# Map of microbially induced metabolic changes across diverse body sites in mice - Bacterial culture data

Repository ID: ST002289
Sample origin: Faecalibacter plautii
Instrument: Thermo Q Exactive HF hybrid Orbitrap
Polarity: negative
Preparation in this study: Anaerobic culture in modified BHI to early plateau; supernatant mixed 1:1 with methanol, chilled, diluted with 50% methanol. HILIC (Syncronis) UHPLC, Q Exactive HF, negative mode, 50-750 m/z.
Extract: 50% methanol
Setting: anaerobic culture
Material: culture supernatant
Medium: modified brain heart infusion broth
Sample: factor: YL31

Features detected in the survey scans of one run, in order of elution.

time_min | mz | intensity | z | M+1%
9.27 | 83.930 | 1.4e4 | - | -
9.27 | 158.900 | 1.3e4 | - | -
9.29 | 146.927 | 1.7e4 | - | -
9.29 | 155.873 | 1.1e4 | - | -
9.32 | 117.919 | 7.5e4 | - | -
9.32 | 331.106 | 2.1e4 | - | -
9.33 | 144.955 | 1.1e4 | - | -
9.34 | 158.900 | 1.1e4 | - | -
9.35 | 146.921 | 5.6e4 | - | -
9.37 | 192.928 | 3.9e4 | - | -
9.37 | 145.926 | 2.0e4 | - | -
9.37 | 146.927 | 1.9e4 | - | -
9.37 | 115.897 | 1.8e4 | - | -
9.37 | 83.930 | 1.3e4 | - | -
9.38 | 116.035 | 3.2e4 | - | -
9.38 | 100.952 | 2.1e4 | - | -
9.38 | 119.924 | 1.4e4 | - | -
9.41 | 144.891 | 1.1e4 | - | -
9.42 | 83.930 | 1.3e4 | - | -
9.44 | 100.914 | 2.1e4 | - | -
9.46 | 117.924 | 2.2e4 | - | -
9.46 | 166.053 | 1.4e4 | 1 | 6
9.46 | 144.955 | 1.0e4 | - | -
9.47 | 189.920 | 2.6e4 | - | -
9.48 | 102.937 | 1.7e4 | - | -
9.49 | 100.926 | 5.6e4 | - | -
9.53 | 331.106 | 1.7e4 | - | -
9.54 | 100.926 | 5.1e4 | - | -
9.54 | 137.891 | 2.0e4 | - | -
9.54 | 115.897 | 1.8e4 | - | -
9.54 | 119.924 | 1.3e4 | - | -
9.56 | 100.915 | 1.8e4 | - | -
9.57 | 618.669 | 1.0e4 | 2 | 45
9.59 | 100.926 | 5.3e4 | - | -
9.59 | 328.808 | 3.1e4 | - | -
9.59 | 117.055 | 1.1e4 | - | -
9.61 | 312.835 | 3.9e4 | - | -
9.63 | 100.926 | 4.6e4 | - | -
9.66 | 134.896 | 1.0e4 | - | -
9.68 | 136.892 | 1.5e4 | - | -
